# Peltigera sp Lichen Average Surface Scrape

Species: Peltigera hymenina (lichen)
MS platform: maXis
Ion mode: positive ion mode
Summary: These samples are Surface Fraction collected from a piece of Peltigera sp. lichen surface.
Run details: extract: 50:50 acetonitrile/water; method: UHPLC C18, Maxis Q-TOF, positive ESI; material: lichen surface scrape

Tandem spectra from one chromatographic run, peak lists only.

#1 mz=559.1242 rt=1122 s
559.128 <100>
555.847 <6>
354.935 <5>
362.921 <5>
557.323 <5>
159.105 <5>
468.966 <5>
373.077 <5>
213.015 <5>
309.124 <5>
527.362 <5>
393.185 <5>
544.506 <5>
247.052 <5>

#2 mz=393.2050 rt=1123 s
393.207 <100>
375.303 <11>
391.290 <5>
251.132 <4>
321.343 <4>
170.148 <4>
376.347 <3>
212.870 <3>
260.153 <3>
97.054 <3>
324.286 <3>
259.130 <3>
251.195 <3>
124.034 <3>

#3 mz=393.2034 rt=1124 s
393.207 <100>
375.300 <11>
325.236 <4>
323.068 <4>
390.801 <4>
198.994 <4>
211.082 <4>
227.178 <3>
288.001 <3>
257.081 <3>
299.286 <3>
226.945 <3>
227.874 <3>
323.680 <3>

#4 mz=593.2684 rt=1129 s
593.272 <100>
533.253 <31>
534.261 <9>
228.196 <7>
173.076 <6>
491.198 <6>
460.229 <6>
447.219 <5>
431.181 <5>
591.482 <5>
203.059 <5>
590.366 <5>
565.315 <5>
448.234 <5>

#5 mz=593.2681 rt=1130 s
593.273 <100>
533.252 <17>
173.080 <10>
534.258 <8>
591.447 <6>
460.231 <6>
590.383 <5>
591.368 <5>
447.225 <5>
462.245 <4>
431.189 <4>
590.417 <4>
590.710 <4>
421.301 <4>

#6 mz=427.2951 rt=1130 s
427.301 <100>
226.949 <43>
425.371 <11>
290.900 <9>
167.109 <8>
216.896 <8>
302.130 <8>
75.028 <8>
158.968 <8>
185.008 <8>
356.376 <8>
304.161 <7>
150.122 <7>
237.171 <7>

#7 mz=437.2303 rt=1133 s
437.236 <100>
371.159 <23>
368.290 <14>
357.351 <14>
300.961 <12>
435.342 <11>
352.357 <11>
358.409 <11>
191.112 <10>
189.013 <10>
421.363 <10>
434.322 <10>
278.732 <9>
340.349 <9>

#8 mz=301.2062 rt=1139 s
301.208 <100>
299.226 <11>
291.246 <8>
171.006 <7>
132.170 <6>
243.794 <6>
152.853 <6>
193.188 <6>
167.008 <6>
160.837 <6>
247.916 <6>
237.253 <5>
258.251 <5>
299.063 <5>

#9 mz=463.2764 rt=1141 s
463.281 <100>
355.226 <9>
307.182 <7>
273.739 <7>
460.467 <7>
461.256 <7>
356.211 <6>
461.373 <6>
393.208 <6>
278.133 <6>
285.232 <5>
423.363 <5>
149.961 <5>
308.222 <5>

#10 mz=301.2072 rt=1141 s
301.211 <100>
283.170 <3>
197.864 <3>
163.007 <3>
46.066 <3>
245.079 <2>
142.014 <2>
119.140 <2>
105.109 <2>
207.056 <2>
239.158 <2>
225.068 <2>
233.972 <2>
299.162 <2>

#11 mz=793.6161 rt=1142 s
250.176 <100>
408.310 <69>
221.174 <63>
266.171 <35>
236.161 <27>
251.176 <26>
220.164 <22>
409.307 <21>
362.299 <19>
405.285 <12>
791.545 <12>
192.137 <11>
206.151 <11>
222.181 <11>

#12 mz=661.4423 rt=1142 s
661.450 <100>
217.108 <32>
218.106 <21>
277.139 <14>
307.119 <13>
659.489 <13>
266.169 <12>
234.213 <11>
235.097 <11>
89.884 <11>
336.723 <11>
464.328 <11>
564.779 <11>
173.074 <11>

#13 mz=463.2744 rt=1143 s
463.280 <100>
355.219 <15>
393.206 <11>
461.374 <9>
226.953 <9>
251.073 <7>
460.253 <5>
356.218 <5>
158.970 <5>
243.965 <5>
460.283 <5>
392.783 <5>
357.237 <4>
206.126 <4>

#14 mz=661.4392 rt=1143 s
661.449 <100>
217.103 <34>
173.075 <19>
658.888 <16>
659.531 <14>
261.124 <13>
347.408 <13>
111.147 <12>
195.102 <12>
659.327 <12>
160.002 <11>
279.166 <11>
158.959 <11>
617.982 <10>

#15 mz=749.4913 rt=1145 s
749.495 <100>
711.386 <25>
709.387 <21>
265.956 <19>
709.375 <17>
226.944 <14>
712.353 <14>
362.930 <13>
745.650 <12>
430.901 <12>
747.496 <11>
732.833 <10>
746.762 <10>
455.296 <10>

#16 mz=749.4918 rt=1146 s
749.502 <100>
710.378 <17>
711.378 <15>
725.786 <11>
747.535 <11>
359.962 <8>
369.258 <8>
663.540 <8>
169.883 <8>
295.179 <7>
729.550 <7>
261.144 <7>
546.980 <7>
173.071 <7>

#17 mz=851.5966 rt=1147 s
851.607 <100>
226.953 <31>
301.209 <17>
158.965 <15>
217.106 <15>
265.957 <13>
362.921 <11>
365.257 <11>
167.083 <10>
243.944 <10>
797.509 <10>
267.125 <9>
293.196 <9>
393.197 <9>

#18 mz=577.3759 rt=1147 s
577.383 <100>
575.395 <22>
226.951 <15>
203.059 <15>
558.713 <12>
574.395 <12>
575.460 <11>
265.958 <11>
173.080 <11>
519.417 <11>
441.304 <10>
433.315 <10>
575.532 <10>
507.134 <10>

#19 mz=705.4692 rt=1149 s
705.472 <100>
430.914 <17>
226.948 <11>
362.926 <8>
702.438 <7>
300.966 <6>
515.468 <6>
476.326 <6>
438.204 <6>
498.364 <6>
590.280 <6>
261.121 <6>
158.962 <6>
173.082 <6>

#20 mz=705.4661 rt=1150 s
705.472 <100>
430.920 <20>
226.946 <12>
362.928 <9>
702.484 <8>
702.563 <7>
172.171 <6>
528.015 <6>
158.964 <6>
173.081 <5>
646.602 <5>
703.154 <5>
300.958 <5>
580.739 <5>

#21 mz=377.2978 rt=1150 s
377.300 <100>
375.237 <18>
375.206 <14>
375.325 <13>
226.952 <11>
107.964 <10>
231.061 <7>
120.069 <7>
242.893 <7>

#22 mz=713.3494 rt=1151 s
226.950 <100>
710.151 <17>
173.076 <16>
711.163 <15>
158.963 <15>
711.689 <13>
357.157 <12>
123.115 <12>
226.857 <11>
673.785 <11>
575.494 <11>
177.853 <10>
633.389 <10>
273.271 <10>

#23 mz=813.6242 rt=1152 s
327.226 <100>
328.227 <24>
813.622 <22>
329.235 <11>
150.126 <8>
330.244 <8>
811.678 <7>
327.320 <7>
183.062 <7>
217.107 <6>
147.121 <6>
219.225 <5>
727.118 <5>
312.191 <5>

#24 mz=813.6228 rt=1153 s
327.226 <100>
328.229 <21>
813.632 <15>
329.240 <8>
811.548 <6>
265.183 <5>
325.220 <5>
153.134 <5>
217.105 <5>
243.937 <5>
330.242 <5>
455.278 <4>
237.152 <4>
589.431 <4>

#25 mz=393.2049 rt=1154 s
393.209 <100>
327.225 <33>
328.228 <4>
391.278 <3>
391.180 <3>
391.205 <3>
378.108 <3>
339.204 <2>
185.111 <2>
252.273 <2>
181.085 <2>
259.853 <2>
348.010 <2>
370.847 <2>

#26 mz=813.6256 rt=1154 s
327.226 <100>
328.226 <19>
813.625 <17>
535.277 <15>
519.296 <10>
150.124 <8>
811.485 <6>
226.953 <5>
246.855 <5>
796.687 <5>
589.378 <5>
811.657 <5>
510.344 <5>
185.036 <5>

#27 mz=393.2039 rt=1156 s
327.224 <100>
391.242 <19>
269.185 <18>
375.982 <18>
328.224 <17>
183.803 <16>
357.196 <15>
390.330 <15>
157.096 <15>
239.183 <15>
197.974 <14>
231.204 <14>
149.127 <13>
375.731 <13>

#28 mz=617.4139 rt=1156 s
217.104 <100>
173.075 <70>
129.990 <67>
614.493 <58>
615.531 <51>
480.284 <46>
158.917 <45>
247.168 <43>
613.893 <43>
615.383 <43>
461.181 <42>
163.122 <42>
363.271 <42>
529.568 <41>

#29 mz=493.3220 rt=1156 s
493.326 <100>
491.307 <32>
491.358 <22>
150.882 <13>
456.296 <12>
260.264 <11>
475.385 <11>
460.279 <10>
336.048 <10>
227.154 <10>
451.323 <10>
225.173 <9>
226.951 <9>
417.324 <9>

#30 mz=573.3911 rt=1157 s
573.397 <100>
371.160 <16>
570.382 <13>
251.149 <11>
331.350 <11>
518.347 <11>
529.326 <11>
180.933 <10>
233.033 <10>
468.459 <10>
437.144 <10>
242.953 <10>
360.949 <10>
539.424 <10>

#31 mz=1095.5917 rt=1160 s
1095.607 <100>
817.379 <22>
226.947 <20>
362.933 <13>
265.960 <10>
928.844 <9>
320.859 <9>
120.915 <9>
329.252 <9>
582.791 <8>
968.803 <8>
783.838 <8>
634.885 <8>
684.530 <8>

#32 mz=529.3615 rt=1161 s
158.960 <100>
487.350 <66>
111.043 <65>
526.828 <64>
527.398 <64>
527.361 <63>
226.942 <60>
513.438 <60>
475.203 <58>
270.971 <57>
309.132 <57>
526.449 <56>
177.116 <55>
178.146 <55>

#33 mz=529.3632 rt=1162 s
527.376 <100>
72.062 <89>
115.040 <87>
200.141 <82>
526.320 <76>
347.363 <72>
463.209 <69>
476.404 <68>
526.281 <65>
483.332 <63>
322.204 <62>
391.289 <62>
526.870 <62>
237.185 <59>

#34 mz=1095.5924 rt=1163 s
226.953 <100>
265.966 <53>
817.395 <53>
401.942 <52>
844.401 <45>
1022.792 <45>
819.391 <41>
531.787 <40>
436.852 <37>
558.101 <36>
132.981 <35>
470.925 <34>
573.846 <33>
1031.639 <33>

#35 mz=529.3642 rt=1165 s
464.207 <100>
527.308 <90>
243.946 <87>
526.333 <84>
429.004 <79>
339.295 <76>
158.964 <73>
226.949 <73>
463.186 <72>
525.846 <70>
352.913 <69>
173.084 <67>
510.375 <67>
526.296 <67>

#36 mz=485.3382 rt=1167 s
485.341 <100>
441.285 <36>
442.298 <21>
226.952 <16>
482.277 <16>
482.364 <15>
483.267 <15>
297.072 <12>
189.162 <11>
440.377 <10>
479.305 <10>
482.977 <10>
482.806 <10>
481.268 <10>

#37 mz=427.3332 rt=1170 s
427.338 <100>
226.953 <18>
351.281 <9>
158.962 <9>
385.235 <9>
156.091 <8>
273.134 <8>
324.767 <7>
137.100 <7>
147.044 <7>
363.251 <7>
330.051 <7>
425.306 <7>
167.135 <7>

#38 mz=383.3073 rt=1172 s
383.312 <100>
315.219 <13>
227.941 <10>
273.739 <9>
349.306 <8>
273.269 <8>
240.029 <8>
376.209 <7>
219.905 <6>
116.954 <6>
365.337 <6>

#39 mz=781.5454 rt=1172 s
441.297 <100>
363.249 <71>
779.521 <20>
442.301 <19>
364.258 <16>
362.931 <14>
226.947 <13>
443.297 <12>
685.436 <11>
333.956 <11>
371.159 <11>
275.124 <10>
695.495 <10>
265.867 <9>

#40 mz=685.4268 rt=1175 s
685.434 <100>
650.419 <11>
651.415 <10>
226.950 <10>
650.917 <9>
243.942 <8>
683.425 <8>
427.958 <7>
371.163 <7>
643.004 <6>
596.025 <6>
223.176 <6>
615.417 <6>
217.095 <6>

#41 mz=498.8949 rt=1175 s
226.953 <100>
362.928 <62>
158.965 <30>
496.330 <26>
227.956 <15>
329.183 <14>
430.909 <12>
439.773 <11>
455.317 <11>
412.798 <10>
441.295 <10>
496.827 <10>
199.171 <10>
217.102 <10>

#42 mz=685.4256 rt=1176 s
685.433 <100>
226.949 <10>
683.414 <10>
650.928 <8>
650.414 <7>
158.959 <5>
667.473 <5>
489.236 <4>
351.225 <4>
247.822 <4>
247.124 <4>
493.153 <4>
651.425 <4>
123.072 <4>

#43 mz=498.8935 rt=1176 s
226.949 <100>
158.962 <31>
362.929 <30>
497.327 <17>
227.954 <12>
294.941 <11>
183.105 <9>
496.328 <9>
456.298 <9>
363.957 <8>
430.922 <8>
481.235 <8>
496.792 <8>
186.025 <8>

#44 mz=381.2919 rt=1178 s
379.217 <100>
226.944 <65>
237.008 <61>
257.267 <57>
158.954 <54>
337.980 <53>
242.931 <52>
339.156 <52>
363.278 <51>
190.163 <49>
243.943 <49>
269.061 <44>

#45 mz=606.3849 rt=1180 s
606.388 <100>
603.403 <16>
539.367 <12>
362.926 <12>
401.930 <12>
603.488 <11>
430.914 <10>
257.221 <10>
77.041 <9>
181.042 <9>
405.326 <9>
576.383 <9>
129.984 <8>
265.962 <8>

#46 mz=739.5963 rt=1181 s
381.296 <100>
382.303 <33>
226.948 <13>
158.963 <9>
402.941 <7>
736.486 <5>
148.042 <5>
150.129 <5>
129.990 <5>
242.920 <4>
437.200 <4>
469.946 <4>
739.588 <4>
736.602 <4>

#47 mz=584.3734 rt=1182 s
584.378 <100>
226.950 <30>
531.344 <19>
447.910 <14>
158.167 <13>
228.957 <13>
521.140 <12>
580.551 <12>
264.920 <12>
207.801 <11>
381.286 <11>
91.015 <10>
158.962 <10>
554.859 <10>

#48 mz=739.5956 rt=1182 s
381.296 <100>
382.296 <30>
226.948 <15>
362.938 <10>
736.488 <10>
735.491 <9>
383.297 <8>
469.923 <8>
243.944 <7>
737.474 <7>
385.237 <6>
483.366 <6>
385.173 <6>
685.444 <6>

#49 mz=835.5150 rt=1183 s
173.077 <100>
226.952 <25>
171.149 <10>
174.079 <9>
175.123 <9>
702.836 <9>
430.915 <8>
566.887 <7>
107.095 <5>
634.884 <5>
555.883 <5>
498.895 <4>
158.966 <4>
172.153 <4>

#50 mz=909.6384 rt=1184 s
226.949 <100>
909.645 <87>
634.875 <20>
498.901 <19>
363.934 <18>
430.912 <16>
362.930 <14>
294.939 <14>
770.850 <12>
537.232 <11>
702.867 <11>
253.174 <10>
661.505 <10>
220.133 <10>

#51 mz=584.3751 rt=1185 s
584.380 <100>
226.954 <25>
158.960 <12>
451.210 <10>
450.307 <9>
547.334 <9>
245.169 <9>
547.032 <8>
503.340 <8>
230.161 <8>
438.330 <8>
362.956 <8>
461.262 <8>
216.097 <8>

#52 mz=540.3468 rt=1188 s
441.297 <100>
282.274 <46>
523.380 <44>
265.954 <41>
291.298 <38>
226.949 <37>
265.274 <37>
264.280 <35>
474.361 <33>
337.121 <32>
140.935 <31>
371.154 <31>
256.068 <31>
344.754 <31>

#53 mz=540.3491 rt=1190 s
540.355 <100>
226.952 <21>
265.969 <16>
441.295 <16>
293.083 <11>
530.107 <11>
129.996 <11>
277.194 <10>
538.308 <10>
538.513 <10>
125.125 <9>
526.648 <9>
537.383 <9>
515.124 <9>

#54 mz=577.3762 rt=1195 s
509.395 <100>
510.397 <25>
577.383 <18>
507.138 <16>
534.993 <13>
441.295 <11>
371.162 <9>
408.272 <9>
194.138 <9>
304.004 <8>
575.423 <8>
343.224 <8>
205.201 <8>
464.947 <8>

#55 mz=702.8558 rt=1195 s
226.949 <100>
430.911 <58>
158.962 <35>
362.926 <27>
498.899 <25>
566.884 <18>
228.957 <13>
265.961 <12>
371.102 <12>
62.974 <10>
500.910 <10>
107.087 <10>
225.279 <9>
655.118 <9>

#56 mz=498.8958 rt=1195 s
226.949 <100>
496.324 <54>
362.924 <34>
496.824 <30>
294.938 <19>
497.324 <16>
158.962 <15>
455.303 <14>
159.962 <12>
363.132 <10>
175.820 <9>
227.955 <9>
453.903 <8>
430.905 <8>

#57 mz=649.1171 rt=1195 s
649.119 <100>
509.388 <39>
226.949 <26>
510.400 <26>
647.433 <12>
173.081 <10>
498.349 <10>
90.977 <9>
442.878 <9>
570.828 <9>
605.276 <9>
507.437 <9>
647.496 <9>
242.918 <9>

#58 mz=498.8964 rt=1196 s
226.951 <100>
496.322 <89>
496.828 <45>
362.926 <28>
497.322 <26>
158.963 <22>
455.163 <11>
496.383 <11>
229.988 <11>
294.351 <10>
455.313 <10>
494.376 <10>
441.317 <10>
294.939 <9>

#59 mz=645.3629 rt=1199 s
509.395 <100>
510.397 <63>
158.963 <33>
157.078 <16>
242.924 <14>
409.376 <14>
511.398 <13>
507.128 <12>
109.100 <11>
157.200 <11>
532.870 <11>
613.433 <11>
430.912 <11>
149.129 <11>

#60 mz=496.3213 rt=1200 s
226.949 <100>
362.924 <62>
158.962 <36>
430.917 <24>
90.974 <18>
294.942 <15>
493.410 <12>
395.106 <10>
380.207 <10>
466.826 <10>
147.894 <9>
239.121 <9>
494.551 <9>
358.306 <9>

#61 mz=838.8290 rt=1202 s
226.951 <100>
173.077 <50>
430.920 <37>
566.892 <34>
702.865 <24>
509.396 <17>
634.877 <17>
174.086 <17>
770.851 <13>
353.280 <12>
354.889 <11>
227.954 <10>
158.977 <9>
498.908 <9>

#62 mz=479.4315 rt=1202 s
462.429 <100>
421.361 <99>
461.424 <99>
442.307 <92>
441.292 <54>
444.792 <54>
151.048 <50>
454.724 <49>
404.174 <46>
449.244 <44>
405.385 <43>
422.345 <42>
315.152 <39>
423.365 <36>

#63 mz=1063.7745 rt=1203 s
509.395 <100>
577.382 <96>
578.383 <62>
226.952 <46>
510.401 <33>
511.383 <16>
526.379 <15>
158.963 <15>
1063.786 <14>
362.924 <14>
525.358 <13>
793.491 <13>
757.862 <12>
445.918 <11>

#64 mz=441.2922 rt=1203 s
441.294 <100>
371.161 <15>
439.316 <6>
217.196 <6>
301.325 <5>
46.044 <5>
376.696 <5>
401.222 <5>
316.153 <5>
421.349 <5>
133.098 <5>
169.005 <5>
205.199 <5>
302.948 <5>

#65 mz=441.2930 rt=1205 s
441.295 <100>
226.944 <12>
371.157 <12>
439.303 <8>
306.889 <7>
439.384 <7>
165.166 <5>
425.357 <5>
232.121 <5>
259.031 <5>
321.029 <5>
371.245 <5>
327.956 <5>
421.372 <5>

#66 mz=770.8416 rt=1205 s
226.949 <100>
498.901 <26>
430.905 <23>
566.892 <21>
158.965 <18>
362.925 <17>
228.962 <15>
634.875 <15>
499.897 <14>
702.856 <13>
199.143 <9>
461.393 <8>
128.949 <8>
331.193 <8>

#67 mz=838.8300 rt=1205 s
226.951 <100>
173.079 <69>
566.879 <44>
362.917 <29>
634.871 <24>
770.853 <20>
702.860 <19>
430.910 <18>
174.079 <18>
158.961 <11>
509.391 <10>
498.891 <10>
354.893 <9>
769.509 <9>

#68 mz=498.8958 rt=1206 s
226.950 <100>
362.923 <26>
215.086 <16>
158.964 <15>
58.001 <11>
205.073 <10>
205.185 <10>
257.196 <10>
496.819 <10>
226.884 <10>
227.966 <10>
495.445 <9>
495.826 <9>
423.387 <9>

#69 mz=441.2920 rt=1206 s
395.368 <100>
371.160 <96>
226.947 <95>
439.224 <87>
372.167 <79>
439.317 <73>
259.237 <69>
299.276 <69>
359.362 <67>
131.008 <64>
395.098 <64>
435.750 <61>
439.370 <57>
137.130 <55>

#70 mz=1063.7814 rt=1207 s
577.384 <100>
509.398 <69>
226.956 <49>
510.398 <40>
578.387 <30>
511.412 <16>
511.379 <15>
446.880 <14>
575.467 <14>
158.961 <12>
512.400 <12>
294.943 <11>
1059.761 <11>
241.911 <10>

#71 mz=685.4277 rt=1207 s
685.435 <100>
509.396 <16>
124.920 <7>
677.864 <6>
201.964 <6>
222.080 <6>
681.611 <6>
630.089 <6>
196.090 <6>
295.254 <6>
355.070 <6>
610.131 <6>
366.925 <5>
667.530 <5>

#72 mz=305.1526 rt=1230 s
305.155 <100>
280.866 <17>
262.859 <9>
263.907 <7>
190.867 <6>
252.883 <6>
194.867 <5>
208.888 <4>
273.808 <4>
177.865 <4>
252.073 <4>
263.864 <4>
199.871 <4>
202.890 <4>

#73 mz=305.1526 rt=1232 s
305.156 <100>
276.892 <12>
263.906 <11>
282.880 <9>
190.867 <8>
208.879 <7>
298.878 <7>
200.872 <7>
245.899 <6>
280.869 <6>
224.996 <6>
262.864 <6>
108.094 <5>
211.904 <5>

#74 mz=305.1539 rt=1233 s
263.905 <100>
281.917 <97>
283.955 <90>
263.860 <85>
200.862 <72>
242.932 <66>
280.865 <65>
235.869 <64>
226.890 <63>
229.909 <63>
171.871 <62>
254.001 <59>
274.880 <57>
303.228 <57>

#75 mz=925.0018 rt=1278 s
922.009 <100>
923.017 <30>
789.982 <10>
677.976 <6>
791.003 <5>
505.946 <4>
677.812 <4>
274.345 <3>
494.174 <3>
574.569 <3>
453.951 <3>
924.992 <3>
826.809 <3>
776.387 <3>
